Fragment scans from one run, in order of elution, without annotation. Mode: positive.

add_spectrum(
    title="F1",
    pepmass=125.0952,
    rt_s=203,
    ions=[(80.0534, 166), (81.9984, 132), (84.9570, 231), (97.0078, 176), (97.0989, 161), (107.0838, 233), (125.0944, 1000)]
)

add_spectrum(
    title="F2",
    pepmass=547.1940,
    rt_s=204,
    ions=[(230.1094, 33), (233.0770, 150), (335.1829, 35), (337.1060, 1000), (338.1076, 182), (339.1099, 33)]
)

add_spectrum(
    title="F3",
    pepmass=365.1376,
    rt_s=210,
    ions=[(95.0811, 126), (147.0805, 100), (165.0909, 135), (177.0562, 123), (177.0947, 111), (217.1386, 104), (231.1559, 119), (273.1898, 134), (296.7104, 96), (329.1657, 103), (343.0067, 100), (346.1283, 98), (347.1667, 100), (347.1985, 110), (349.2005, 162), (363.1257, 177), (363.2174, 181), (365.1373, 1000)]
)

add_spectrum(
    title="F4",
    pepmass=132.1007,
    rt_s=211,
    ions=[(76.1068, 147), (86.0950, 985), (87.0048, 70), (87.0981, 190), (95.0810, 105), (96.0488, 198), (99.0368, 68), (111.0168, 150), (113.9630, 60), (129.0747, 177), (132.1023, 1000)]
)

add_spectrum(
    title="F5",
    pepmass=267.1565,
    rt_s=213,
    ions=[(99.0427, 119), (115.0695, 125), (119.0837, 125), (121.1009, 137), (137.1345, 129), (145.0633, 122), (149.0552, 114), (155.0579, 133), (164.0766, 124), (174.0786, 119), (184.0823, 122), (211.1208, 117), (225.0810, 112), (225.1168, 110), (231.1355, 180), (249.1464, 122), (250.1589, 160), (267.1573, 1000)]
)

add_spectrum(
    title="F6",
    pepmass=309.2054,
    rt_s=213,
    ions=[(111.0440, 862), (139.0364, 554), (148.0860, 554), (153.0914, 1000), (163.0318, 531), (163.1064, 723), (180.0697, 569), (191.1173, 546), (193.1605, 731), (204.9680, 531), (205.1604, 546), (211.1670, 931), (225.1078, 808), (245.1319, 654), (275.1347, 593), (275.2019, 700), (293.2166, 862), (307.1905, 862)]
)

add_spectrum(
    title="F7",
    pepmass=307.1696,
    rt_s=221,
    ions=[(99.0428, 230), (105.1176, 239), (107.0482, 782), (107.0832, 365), (108.0532, 356), (131.0470, 704), (133.0386, 210), (133.0595, 503), (157.0629, 270), (159.0786, 299), (164.0793, 227), (173.0982, 405), (187.1112, 762), (189.1305, 284), (221.1274, 218), (251.1283, 281), (291.1872, 331), (307.1670, 1000)]
)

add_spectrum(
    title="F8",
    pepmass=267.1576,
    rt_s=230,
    ions=[(81.0704, 198), (105.0347, 172), (111.0796, 182), (137.0931, 169), (141.0937, 225), (145.0992, 182), (146.0394, 198), (149.0576, 180), (167.1052, 196), (181.0874, 177), (194.1189, 177), (213.1287, 220), (225.1347, 188), (226.0975, 204), (230.1522, 180), (249.1180, 185), (249.1460, 295), (267.1562, 1000)]
)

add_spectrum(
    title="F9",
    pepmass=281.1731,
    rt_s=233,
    ions=[(130.0930, 384), (131.0857, 396), (147.0790, 482), (161.0707, 408), (167.0872, 390), (177.0885, 1000), (178.9963, 402), (181.9552, 390), (200.0843, 415), (211.0775, 421), (215.0934, 390), (263.1647, 622), (263.2347, 396), (265.1447, 390), (269.0948, 421), (272.7921, 512), (279.1369, 476), (281.1707, 537)]
)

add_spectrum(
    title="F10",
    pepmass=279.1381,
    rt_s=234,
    ions=[(111.0796, 247), (141.1115, 247), (155.1050, 247), (164.1403, 258), (165.0937, 272), (181.9016, 251), (197.0485, 247), (205.1035, 308), (207.1166, 280), (219.1384, 280), (221.2060, 244), (223.0737, 394), (225.0880, 344), (238.0899, 351), (245.1569, 369), (251.0967, 301), (262.2151, 333), (279.1414, 1000)]
)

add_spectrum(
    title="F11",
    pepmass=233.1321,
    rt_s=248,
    ions=[(91.0549, 330), (92.0584, 215), (94.0623, 205), (99.0784, 176), (106.0798, 179), (120.0794, 205), (123.0822, 186), (138.8843, 183), (152.0603, 231), (169.9569, 192), (181.1197, 179), (182.0894, 183), (195.0036, 212), (205.1014, 529), (214.1181, 189), (216.1357, 183), (218.1055, 362), (233.1329, 1000)]
)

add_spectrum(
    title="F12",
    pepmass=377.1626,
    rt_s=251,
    ions=[(86.0969, 71), (93.0722, 70), (95.0880, 120), (123.0846, 72), (125.0936, 114), (151.0773, 72), (160.9922, 160), (197.0132, 158), (217.1454, 101), (228.0947, 71), (237.1615, 69), (258.1016, 1000), (259.1046, 100), (319.0385, 71), (323.1898, 89), (359.2386, 106), (361.1368, 84), (375.1842, 129)]
)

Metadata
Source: Homo sapiens
Instrument: maXis
Study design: Surface skin metabolomics of surfers sampled at different body sites, plus a surfboard sample. Volunteers were each swabbed at nine body sites. The design allows comparison of body sites.
Preparation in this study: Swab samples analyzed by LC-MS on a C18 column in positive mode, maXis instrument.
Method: C18 column, positive mode, maXis
Material: swab, mouth
Data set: Surferbiome London
